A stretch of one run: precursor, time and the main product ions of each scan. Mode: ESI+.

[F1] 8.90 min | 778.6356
201.1352 277
257.1372 269
357.0719 277
359.0419 251
371.0928 348
419.9868 255
441.2946 999
441.3392 220
442.2942 290
448.0014 224
466.8248 211
488.2751 224
524.4749 216
546.9592 246
592.2344 216
636.8322 216
643.3029 251
685.6456 229

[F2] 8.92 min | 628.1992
223.0584 646
225.0422 389
285.0029 364
299.0558 334
301.0564 261
341.2364 224
355.0672 999
356.0663 503
357.0622 426
359.0190 305
371.0937 841
429.0925 389
441.7020 257
512.1899 250
624.6288 404
625.6421 261
625.6546 279
626.6349 261

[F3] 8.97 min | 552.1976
149.0383 355
177.1094 275
207.0337 404
224.0591 311
225.0397 284
240.0924 342
270.0008 266
281.0478 449
285.0067 338
299.0569 621
300.0643 275
355.0727 999
359.0218 266
372.9829 306
386.9593 346
387.9688 369
404.9834 417
550.6329 537

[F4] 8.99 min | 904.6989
177.1024 945
184.0633 901
213.1808 739
221.1317 999
257.1260 630
261.9866 793
281.1373 760
309.1922 554
352.1982 662
358.1223 673
380.1256 608
382.3048 554
411.0118 608
429.0929 532
454.8700 608
712.5559 565
733.1060 565
904.7010 684

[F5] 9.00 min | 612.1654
85.0852 317
151.1478 365
194.9335 311
195.0947 306
221.1317 328
223.0596 446
223.1184 285
281.0532 322
286.0053 306
299.0619 999
312.3191 306
326.9603 306
355.0648 714
356.0723 424
418.9799 317
419.0413 295
550.5473 290
553.6747 328

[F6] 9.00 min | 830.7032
87.0640 265
184.0708 999
186.0779 280
284.6845 290
288.9197 280
404.1315 304
413.2669 979
414.2702 285
441.3106 512
442.3005 275
442.3508 294
443.3011 400
467.2457 280
475.2095 265
524.4879 270
536.8622 357
746.1240 275
783.1404 280

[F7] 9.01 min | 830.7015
184.0689 999
185.0720 153
227.9499 180
228.8851 165
396.2474 213
409.3237 168
411.3388 174
413.2642 456
441.2219 210
441.2930 474
442.3023 264
470.2741 153
481.3316 162
497.3264 159
521.1583 174
557.3326 153
683.2302 240
830.7015 372

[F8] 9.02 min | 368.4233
110.0900 232
119.0760 243
176.0608 189
183.1315 330
184.1615 248
264.8445 200
267.9000 205
268.9724 216
284.2551 238
284.2946 227
285.0121 259
285.2918 227
301.1811 232
330.9913 275
352.1909 259
359.2491 286
364.1605 232
368.4211 999

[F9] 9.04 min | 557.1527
149.0457 733
184.8802 733
202.7832 639
225.0333 692
256.2557 999
269.1288 839
283.0385 692
288.2875 679
288.9223 653
299.0817 786
299.3123 746
357.0686 719
360.3205 666
387.2883 692
391.3316 799
417.3116 799
437.9261 679
557.1557 946

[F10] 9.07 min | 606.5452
184.8799 214
213.1077 305
268.9717 218
282.0648 231
300.2928 201
303.3421 188
315.1674 214
328.3160 319
329.3239 183
359.2067 192
371.1635 249
402.2131 201
407.8267 218
484.4125 188
586.3067 196
593.5704 222
603.6065 196
606.5397 999

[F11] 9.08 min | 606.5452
256.2760 227
262.9114 244
285.0032 249
293.0225 240
300.2815 660
301.2946 219
312.7354 240
328.3181 536
342.2993 223
391.1269 253
480.8989 227
503.0993 236
537.2261 227
537.5766 249
571.2356 261
580.5504 223
604.6391 249
606.5386 999

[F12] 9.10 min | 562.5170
88.0806 408
109.0943 309
111.0334 256
129.0484 277
173.0587 303
183.1717 262
222.1179 298
254.8861 256
256.2605 999
285.3023 560
286.2896 282
302.9200 309
330.9872 288
340.0026 335
341.1776 277
349.1392 309
349.2247 277
560.3842 272

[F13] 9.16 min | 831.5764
184.0685 634
185.0746 95
305.9046 87
312.3092 116
337.8665 100
346.7856 92
357.3423 85
385.3908 98
413.2614 999
414.2668 519
415.2698 167
424.8798 84
432.2812 101
441.2956 722
441.9814 95
442.2972 328
643.2900 127
645.2670 88

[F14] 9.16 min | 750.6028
130.1559 70
139.1449 65
145.1148 67
183.0313 73
227.2018 67
252.8789 86
303.1721 65
382.8368 62
409.0205 64
409.3315 106
411.3361 109
412.6862 63
413.2627 999
414.2644 252
415.2690 128
427.2674 73
523.1432 69
578.4898 68

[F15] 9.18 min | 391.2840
70.9822 126
129.1436 166
149.0187 999
150.0200 295
151.0271 110
154.9621 126
193.0741 110
199.1844 101
274.1295 126
282.2694 110
283.0421 110
307.2014 143
321.1406 147
353.1586 110
371.2142 98
373.1026 108
389.2135 98
389.2410 101

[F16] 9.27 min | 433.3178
101.0979 198
109.0588 254
109.0942 391
133.0777 220
149.0197 254
158.9555 388
226.9483 524
243.2315 205
267.1021 239
268.2728 266
299.2561 999
300.2627 399
301.1139 820
302.1133 254
303.1101 277
341.3035 422
357.1359 311
430.3768 216

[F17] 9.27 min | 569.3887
121.0990 192
129.9813 124
205.1043 149
248.1243 169
256.2598 119
279.1868 999
280.1886 124
284.2947 144
299.2430 139
313.1744 363
314.1796 131
327.1580 139
329.1706 227
330.1786 119
344.9765 154
420.8381 131
535.8245 134
569.3870 247

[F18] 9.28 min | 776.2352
223.0615 882
225.0458 320
281.0434 459
298.0740 342
299.0606 355
304.9730 246
355.0657 999
356.0669 601
361.0173 359
371.0963 493
373.0895 368
415.0394 432
430.0837 285
431.0787 441
441.2911 484
445.1205 467
445.7626 264
708.6141 242

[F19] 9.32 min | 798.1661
192.0555 295
208.1277 295
214.1553 282
220.1773 295
291.8934 384
313.2650 371
331.8389 314
381.2905 327
437.1943 288
441.2953 999
447.9803 333
461.7490 288
505.7901 295
524.4702 500
617.5452 455
795.3704 288
796.4537 307
798.1641 634

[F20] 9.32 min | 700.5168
95.0769 400
144.0722 414
184.0752 459
216.9184 392
226.9468 385
295.3230 437
312.3033 355
318.2948 392
339.1783 392
363.9290 370
373.2450 377
430.9808 377
431.3484 377
438.0434 496
521.9763 370
585.8268 370
688.5712 377
700.5200 999

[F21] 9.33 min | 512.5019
139.1031 437
146.0948 420
158.9579 428
192.9250 403
228.2294 999
238.9198 395
252.1748 420
255.2456 462
256.2627 982
271.1238 395
274.2878 386
277.8546 403
298.3050 445
311.2948 714
443.3183 428
443.8504 403
510.5891 395
512.5044 965

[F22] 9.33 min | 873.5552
214.1116 342
285.2456 329
286.2512 284
415.8828 271
420.1580 425
456.3181 303
509.4613 348
510.4587 400
518.2330 297
565.3413 297
565.5229 284
608.7810 264
690.6610 329
714.5548 290
742.3796 251
800.5803 290
870.2313 316
873.5548 999

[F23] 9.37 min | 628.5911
127.0314 904
129.0983 888
144.0362 825
148.0345 793
161.0111 904
197.1257 872
200.9430 746
207.9495 746
237.9701 777
282.9448 840
291.8896 840
319.1184 857
319.8936 888
330.9837 984
438.8259 888
460.7571 761
497.7010 793
625.6306 999

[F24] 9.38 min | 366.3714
125.0924 231
130.1176 236
158.9902 174
172.1673 231
173.0482 264
177.8285 189
196.1130 179
197.2514 207
207.0009 170
232.9603 245
271.2381 165
284.2899 999
285.0235 278
285.2948 288
287.9937 160
327.9754 151
352.1831 155
366.3665 226

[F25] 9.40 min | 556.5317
135.0034 130
145.1365 157
147.1111 138
197.9784 150
214.1838 128
242.8500 133
256.2551 256
264.2226 135
270.2751 427
281.8812 128
283.2570 446
298.3118 140
299.3051 147
311.2892 999
312.2908 224
312.3175 208
403.7190 154
554.5452 538

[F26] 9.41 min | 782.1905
152.0332 585
200.9538 627
259.1628 616
292.9606 659
298.0874 712
335.8727 542
345.0168 680
352.1038 574
373.1398 638
412.8478 606
442.9396 669
447.0778 616
467.6658 564
476.2886 606
537.4969 564
578.9252 606
747.5136 606
782.1789 999

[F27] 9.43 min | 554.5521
194.1227 94
222.1352 97
223.0583 92
226.9559 150
265.9553 132
269.2489 91
270.2771 324
271.2799 146
283.2605 150
285.2916 86
288.2880 100
311.2905 999
312.2945 164
316.3161 108
339.8222 89
483.2699 91
551.8489 89
554.5490 938

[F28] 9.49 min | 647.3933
109.0961 999
128.9465 647
171.1112 926
175.1268 720
184.0690 691
228.9444 691
238.9003 720
238.9895 662
249.2157 705
252.0063 735
263.1753 720
312.3195 705
345.9707 735
347.2041 720
370.6955 705
478.8275 735
591.5783 691
645.8883 705

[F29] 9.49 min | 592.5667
110.1021 336
173.0698 663
188.9652 418
233.1297 432
251.1794 440
252.8724 380
283.2552 410
284.2674 403
311.3077 455
319.2099 380
336.3228 924
337.3347 388
355.0816 350
386.9545 783
404.9624 343
421.2416 388
548.4141 365
592.5630 999

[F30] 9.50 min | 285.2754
91.0573 854
146.0557 363
147.1060 999
158.0929 908
164.1870 400
166.0584 818
175.0530 963
176.0574 818
179.8501 291
186.0502 872
186.0719 599
188.0633 981
191.0990 836
212.8781 981
215.0900 981
255.1554 836
270.1244 690

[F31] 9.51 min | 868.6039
163.0524 188
184.0665 178
285.2387 601
286.2469 191
296.9929 175
299.2538 347
301.1089 296
323.9769 210
364.1861 175
413.2121 181
509.4520 999
510.4570 232
528.4766 191
565.5150 172
566.5179 331
567.5461 175
771.6948 181
866.6266 194

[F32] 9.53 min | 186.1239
99.9646 314
105.0609 284
115.0459 308
116.9659 296
127.9633 253
130.0673 302
134.0916 290
147.0843 351
154.0613 234
155.0507 370
159.0816 370
160.0930 234
168.0771 253
169.0277 339
170.0639 845
170.0925 333
171.0926 999
172.1078 438

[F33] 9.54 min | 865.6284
137.8429 323
139.1565 366
239.2295 323
271.2292 323
275.2694 299
285.2479 292
299.2582 292
313.2661 305
326.0502 305
509.4484 420
510.4553 414
513.3644 311
565.5107 999
566.5231 323
665.7941 347
743.4935 305
862.5511 493
865.6237 372

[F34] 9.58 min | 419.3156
121.0534 251
129.9861 207
135.0361 216
146.9715 158
149.0175 999
150.0239 180
151.9675 264
158.9578 158
167.0502 185
184.8858 422
208.1592 163
210.9586 246
226.9447 238
240.9197 229
287.8522 198
327.0108 172
362.2608 224
386.9325 145

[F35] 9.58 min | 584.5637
121.0949 145
194.1871 115
210.0782 118
241.2224 148
244.9012 140
257.2615 148
273.7969 132
278.9301 150
296.9114 140
299.2609 169
300.2805 132
306.2711 129
311.2902 244
399.2431 172
481.2574 129
554.8647 121
582.3598 164
584.5553 999

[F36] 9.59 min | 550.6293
108.0764 207
171.1118 253
180.1738 189
216.9125 171
242.1256 171
270.2758 999
298.3105 278
311.1602 839
311.2891 371
313.1765 275
314.1835 271
326.9604 182
344.9699 178
362.8253 207
381.4341 210
441.2971 210
457.1687 175
550.6342 303

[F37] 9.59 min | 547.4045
75.9564 346
97.0915 287
119.0820 307
141.0079 281
156.9524 385
228.9001 359
261.2015 477
263.1892 503
267.1645 353
304.9946 340
311.1647 627
313.1765 999
330.9570 366
379.1566 379
390.8717 346
411.0080 353
503.1936 294
545.4152 327

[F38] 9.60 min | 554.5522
156.9848 94
186.0971 105
270.2729 407
271.2767 143
283.2568 130
288.2851 88
298.3115 130
299.3074 122
307.6795 88
311.1625 352
311.2915 405
312.1638 152
312.2974 130
313.1760 174
314.1853 176
315.8610 97
357.0729 110
554.5504 999

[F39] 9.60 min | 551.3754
123.1088 274
145.0003 311
211.1958 265
216.9272 288
261.1789 585
263.1861 265
270.2725 999
271.2775 288
283.2551 362
310.1623 502
311.1645 827
311.2904 920
311.3202 302
313.1782 953
313.3167 293
314.1766 297
343.1434 260
551.3696 599

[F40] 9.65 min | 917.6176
229.1467 374
259.1625 999
323.1865 387
337.2641 387
415.1666 564
471.2286 707
480.9732 401
525.3558 517
526.3569 598
526.8915 435
527.3069 775
581.2156 510
581.2516 455
584.2476 374
619.2738 367
637.2944 816
639.2885 367
694.3766 449

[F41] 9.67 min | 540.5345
107.0835 127
193.0182 149
193.0984 125
226.8181 147
252.8726 267
256.2584 857
256.2978 149
257.2632 198
274.2693 215
283.2611 196
284.2581 238
284.2899 198
299.2542 201
311.2909 526
312.2911 152
312.3141 189
523.4663 127
540.5326 999

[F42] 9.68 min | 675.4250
119.0821 318
207.1407 261
210.0054 266
223.0625 252
299.0615 341
306.8832 252
355.0731 439
356.0645 635
357.0737 290
357.1656 252
378.0250 252
380.8929 252
415.2648 285
438.8791 252
539.3621 257
563.5242 275
580.9280 303
675.4268 999

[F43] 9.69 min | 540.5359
249.1827 127
256.2603 555
257.2582 248
274.2705 160
283.2612 246
284.2906 330
285.2951 119
299.1596 199
299.2519 174
300.1679 195
311.2894 541
312.2954 190
313.1750 606
313.2895 188
445.2669 123
497.2864 152
538.5726 133
540.5346 999

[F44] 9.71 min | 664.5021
191.1240 205
209.1127 186
209.1357 190
250.1906 186
268.2706 201
309.1985 205
356.3428 190
391.9294 212
440.3310 186
489.3115 224
495.8244 198
523.1799 227
523.4638 999
524.4716 313
548.2377 235
562.3302 201
660.5025 198
662.5219 362

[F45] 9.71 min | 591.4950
129.0800 293
173.0677 267
199.1136 261
200.9465 356
227.1967 261
228.9988 282
237.2092 261
250.2473 303
300.2522 298
310.3153 261
329.2299 256
331.1750 366
337.3293 293
341.0191 277
404.1306 272
562.9248 272
588.9640 288
591.4921 999

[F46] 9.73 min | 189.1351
107.0445 256
121.9567 173
129.9587 214
143.0563 246
143.0920 235
145.0759 293
145.8445 136
146.0882 513
159.0865 497
160.0994 261
171.0866 999
171.8567 120
172.0941 319
173.1082 251
174.1106 534
175.1166 220
187.1131 246
187.1376 256

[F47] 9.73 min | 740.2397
133.0800 392
137.1270 313
160.0732 337
179.1095 374
221.1284 313
269.1775 380
300.2627 398
304.9037 374
316.1856 355
432.2735 417
457.0402 349
489.2943 576
591.6617 374
634.5582 380
696.1498 429
699.2028 999
700.2163 343
737.6531 374

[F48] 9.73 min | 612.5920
133.0777 207
167.0499 171
197.1395 168
239.0933 166
254.0607 163
272.1692 171
277.9535 190
282.0049 182
299.0515 193
311.2890 229
313.1927 218
328.3149 240
356.0631 224
356.3769 157
449.9648 155
488.1375 155
550.5635 168
612.5876 999

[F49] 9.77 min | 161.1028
93.0620 197
104.0419 240
105.0489 219
106.0587 232
118.0585 257
119.0530 232
120.0766 244
128.0470 210
130.0472 214
130.8858 193
132.0782 433
145.0704 999
145.0935 193
146.0784 664
147.0901 309
148.0805 219
159.0877 257
161.1005 214

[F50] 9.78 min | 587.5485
108.0784 457
132.0676 432
133.0792 466
141.0857 423
151.1419 906
158.9676 483
159.9927 491
173.0691 508
256.2633 601
284.2882 483
300.2560 432
311.2840 483
313.2691 610
337.9623 466
536.4792 466
585.3758 474
585.5715 508
587.5472 999

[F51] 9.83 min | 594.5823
128.0626 284
150.0869 226
156.9844 262
164.0369 249
199.1615 262
215.1574 213
279.1820 231
283.2598 613
284.2712 244
295.2982 258
313.3194 231
320.8548 409
338.3322 541
359.0070 222
369.3261 271
565.5338 342
592.5613 511
594.5842 999

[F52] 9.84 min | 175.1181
115.9719 183
118.0574 217
131.0632 344
132.0742 221
133.0661 191
134.0880 243
134.9640 150
135.0981 161
142.0727 153
143.0776 157
145.0682 509
146.0510 142
146.0881 258
147.0922 217
158.0921 370
159.0858 924
160.0938 999
161.0934 168

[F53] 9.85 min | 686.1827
179.1146 335
186.1182 340
221.0821 325
223.0579 634
224.0520 325
297.0744 589
298.0696 320
299.0563 834
321.8995 345
355.0659 999
356.0724 584
357.0659 345
359.0331 549
373.0916 415
415.2527 310
429.0901 615
520.9588 475
541.3694 315

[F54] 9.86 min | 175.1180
55.9570 225
74.9916 267
116.8735 204
119.0669 194
128.0377 178
132.0769 282
144.0617 303
145.0703 607
146.0713 272
146.0883 361
147.0892 204
148.1044 199
158.0881 638
159.0847 999
160.0925 879
161.1073 309
162.1007 214
173.1029 340

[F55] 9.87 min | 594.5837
133.0822 318
196.0903 258
199.0967 244
283.2572 631
299.0639 258
304.8894 318
310.3504 318
312.3303 244
313.3227 244
338.3359 787
338.3788 285
342.9984 290
378.8301 244
489.3245 262
536.0729 249
574.0197 244
591.5346 244
594.5765 999

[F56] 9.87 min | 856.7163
115.0694 91
145.0980 104
184.0686 999
192.0520 107
208.1270 93
279.1685 140
333.2491 90
340.2809 98
450.2386 86
460.4615 93
512.8917 98
526.9407 84
538.7987 111
602.4874 84
607.4101 88
773.6744 97
855.2101 86
856.7144 262

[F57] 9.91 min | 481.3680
123.1108 119
158.9525 131
171.9376 103
196.9775 145
263.1935 246
263.2308 115
264.1922 199
282.2924 115
287.0152 105
293.0974 108
299.3189 103
302.9406 105
313.1816 356
344.9879 143
395.1860 103
427.8383 126
433.2462 112
481.3655 999

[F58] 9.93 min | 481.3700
109.0234 74
123.0311 67
133.0798 139
147.0795 101
209.0752 69
209.9708 86
263.1926 500
264.1947 75
312.1745 84
313.1778 291
383.7327 80
425.8380 78
443.3962 74
454.3088 71
463.2620 69
478.4013 71
479.2371 123
481.3645 999

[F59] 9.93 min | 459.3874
104.9590 272
104.9948 397
109.0920 189
115.0481 170
123.0069 231
127.0333 189
161.0284 261
169.1908 193
182.8214 238
200.8608 174
201.1670 197
219.1723 310
220.1706 220
267.0764 174
273.1853 999
274.1852 613
291.1987 405
293.1956 220

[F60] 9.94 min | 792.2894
133.0867 258
227.1960 516
260.9146 287
305.1117 229
313.2749 221
336.1755 233
366.2276 246
481.3674 291
499.1389 246
511.0594 341
513.0853 233
539.3804 325
567.2614 241
596.9573 221
751.2590 999
752.2678 595
753.2520 404
754.2596 304

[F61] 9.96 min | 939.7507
160.8466 20
285.2444 20
286.1725 25
354.8567 20
423.3595 28
481.2904 24
481.3665 999
482.3688 264
483.3680 101
484.3644 30
582.9818 23

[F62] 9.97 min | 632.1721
81.8944 148
111.1107 169
147.0959 148
173.0735 999
174.0835 159
224.0569 154
292.7596 151
356.0653 234
357.0589 229
359.0604 294
432.0800 234
444.2845 148
447.1155 156
481.3615 247
483.3903 169
484.3461 166
630.2092 164
632.1652 599

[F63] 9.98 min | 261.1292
64.0251 983
102.0845 999
113.0276 729
122.0951 840
129.9859 333
138.8213 476
146.0512 571
159.0954 254
175.0574 618
175.2008 254
176.0446 349
180.1013 729
189.0668 523
233.1119 618
246.1071 507
247.1225 587
248.1257 793
253.1387 713

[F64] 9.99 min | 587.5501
103.0700 236
111.0336 346
130.1524 346
136.1153 219
158.9625 303
168.0568 215
186.1183 232
187.0396 274
299.2496 308
315.1761 287
327.2802 619
482.3679 236
483.3559 236
496.7599 249
551.5010 337
552.4977 320
585.3903 539
587.5505 999

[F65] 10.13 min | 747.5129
112.1093 120
177.1100 149
211.1345 125
214.1197 111
214.1546 144
215.0874 118
215.1574 156
216.0747 137
217.0732 116
217.1005 999
218.1028 142
218.1738 125
433.0886 137
479.9608 109
553.4162 130
744.4685 109
745.4280 118
745.5408 106

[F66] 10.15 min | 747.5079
56.0466 77
90.9401 70
115.0912 119
133.0804 82
145.1178 126
202.1325 88
212.1134 99
213.1404 97
215.1184 93
215.1456 86
215.2475 88
217.0592 92
217.1006 999
218.1052 92
219.1012 81
353.2075 73
399.2394 103
745.3860 82

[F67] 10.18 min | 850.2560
81.0361 214
223.0608 351
281.0608 210
297.0827 492
299.0565 308
348.1398 217
355.0692 999
356.0688 492
357.0809 232
371.0977 590
372.1014 691
373.0951 463
429.0823 271
432.0822 199
445.1166 235
446.1200 337
493.9793 210
553.3865 416

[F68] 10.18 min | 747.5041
93.1004 69
123.0049 88
143.0754 63
161.9693 63
165.1908 87
176.1793 69
199.8782 63
214.1199 63
215.1265 155
215.2451 88
215.7650 66
217.1002 999
217.1583 69
218.1058 134
522.9594 93
539.9547 73
553.3862 63
744.6729 82

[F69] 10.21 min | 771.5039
234.1667 72
238.0646 91
239.1525 184
240.1227 116
241.0999 999
242.0967 85
242.2797 89
313.1815 95
345.2051 91
345.9744 72
371.0901 99
435.3515 105
531.3987 83
543.0228 132
551.8205 103
553.3880 99
553.4528 78
556.4007 80

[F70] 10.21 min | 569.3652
134.9112 135
195.1752 126
197.1118 118
200.0219 165
257.2549 118
271.2284 118
283.2577 770
284.2618 236
284.2928 999
285.2896 248
311.2887 809
312.2884 221
312.3233 317
313.3285 187
328.3395 121
329.1510 123
560.5730 130
569.3735 273

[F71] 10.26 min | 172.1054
117.0499 999
130.0605 532
131.0768 367
144.0788 339
145.0716 843
152.8857 73
155.0532 449
158.0955 467
159.0851 302
160.0905 412

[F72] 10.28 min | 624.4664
94.0581 136
104.9956 124
111.0373 114
159.1328 121
200.1198 133
237.1568 131
259.1819 145
299.0533 148
299.1359 124
313.1748 327
314.1753 119
388.8354 160
553.3892 999
553.4585 131
554.3960 541
555.3850 468
556.3867 136
622.5977 189

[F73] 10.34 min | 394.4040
71.9005 324
130.1526 586
131.1571 290
137.0481 268
150.0215 268
191.7936 324
205.0251 307
212.2177 419
212.9980 246
214.2032 229
218.8950 223
224.0260 229
295.2820 262
350.1517 273
368.7767 296
389.8499 380
392.2104 251
394.4038 999

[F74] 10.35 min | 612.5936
117.0805 141
121.0950 157
149.0403 239
205.1391 166
261.2177 144
283.2589 225
284.2886 190
285.0071 147
285.2658 141
355.0695 212
356.0601 152
356.3515 176
356.3815 144
398.1031 155
441.2221 152
461.2533 147
610.5725 152
612.5909 999

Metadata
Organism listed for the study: Bacteria
Instrument: maXis
Study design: Bacterial isolates from cystic fibrosis sputum were grown on artificial sputum medium or ISP2 medium and profiled by LC-MS/MS. The design allows comparing the same kind of isolates across the two media.
This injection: health: cystic fibrosis; method: maXis LC-MS/MS; material: bacterial culture; medium: ISP2
Dataset: CF sputum bacterial isolates
Accession: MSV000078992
